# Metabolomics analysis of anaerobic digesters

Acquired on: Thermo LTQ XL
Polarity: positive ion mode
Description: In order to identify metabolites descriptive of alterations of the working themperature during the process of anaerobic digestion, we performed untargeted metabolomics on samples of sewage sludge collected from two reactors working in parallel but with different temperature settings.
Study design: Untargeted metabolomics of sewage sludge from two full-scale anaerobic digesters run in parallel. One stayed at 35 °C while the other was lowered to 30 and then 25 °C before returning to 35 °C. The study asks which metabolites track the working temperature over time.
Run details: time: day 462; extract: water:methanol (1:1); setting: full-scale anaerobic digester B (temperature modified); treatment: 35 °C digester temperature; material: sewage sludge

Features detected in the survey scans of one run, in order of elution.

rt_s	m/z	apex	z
394	274.299	1.3e4	-
395	79.989	2.8e5	-
395	258.242	1.5e5	1
395	312.362	2.8e4	-
395	298.346	1.7e4	-
395	590.597	1.0e4	-
395	256.257	8.9e3	-
395	298.216	7.7e3	-
396	270.316	1.4e4	-
397	246.242	1.2e5	1
397	284.331	1.1e5	1
397	131.162	7.7e3	-
397	56.049	7.6e3	-
398	260.222	1.1e4	-
399	242.284	1.7e5	1
399	393.247	1.4e4	-
399	409.221	9.0e3	-
399	228.098	8.2e3	-
400	415.145	8.2e3	-
401	320.294	2.1e4	-
401	81.988	1.6e4	-
401	536.327	9.8e3	-
401	153.090	7.7e3	-
402	429.318	2.3e4	-
402	362.326	1.5e4	-
403	330.336	4.2e4	-
403	165.109	4.2e4	-
404	79.989	3.1e5	-
404	287.117	5.4e4	-
404	256.300	2.3e4	-
405	358.368	2.9e4	-
405	325.227	2.0e4	-
405	585.286	1.2e4	-
405	170.128	1.1e4	-
405	117.113	9.0e3	-
405	313.154	8.5e3	-
405	95.060	7.7e3	-
405	120.966	9.3e3	-
406	244.263	4.1e5	1
406	118.086	6.1e4	-
406	214.253	6.1e4	1
406	114.091	2.2e4	-
406	81.988	1.6e4	-
406	378.322	9.5e3	-
407	228.268	6.9e4	1
407	371.265	1.6e4	-
407	430.321	7.9e3	-
408	60.044	2.9e5	-
408	328.321	2.7e4	1
408	274.268	2.7e4	-
408	564.358	2.3e4	-
409	218.211	7.1e4	1
409	118.086	5.1e4	-
409	411.321	7.8e3	-
410	287.116	4.7e4	-
410	117.113	1.8e4	-
410	503.376	1.3e4	-
410	124.095	1.2e4	-
410	286.310	1.0e4	-
410	325.069	8.6e3	-
410	286.106	7.9e3	-
411	60.044	4.4e5	-
411	176.139	3.4e4	-
411	331.340	1.1e4	-
411	419.276	1.0e4	-
411	316.321	9.4e3	-
411	153.090	9.3e3	-
411	82.052	8.1e3	-
411	195.122	7.7e3	-
412	79.989	3.1e5	-
412	64.015	1.6e5	-
412	356.352	2.6e4	-
412	201.240	1.5e4	-
412	326.067	1.4e4	-
413	372.347	2.1e4	-
413	564.358	1.3e4	1
413	370.331	1.0e4	-
413	359.371	9.0e3	-
414	246.206	1.7e5	1
414	344.167	1.1e4	-
414	200.237	1.5e5	-
414	260.258	9.2e3	-
414	259.282	8.0e3	-
416	197.164	7.7e3	-
417	186.221	1.3e5	-
417	258.279	5.1e4	-
417	547.402	7.5e3	-
418	287.117	5.9e4	-
418	459.351	1.3e4	-
418	324.278	7.9e3	-
419	165.109	5.3e4	-
419	303.308	1.6e4	-
419	199.180	9.4e3	-
420	187.225	1.3e4	-
420	468.388	7.7e3	-
421	608.384	2.3e4	1
422	230.237	1.6e4	-
422	230.256	1.2e4	-
423	580.352	8.7e3	-
424	118.086	4.3e4	-
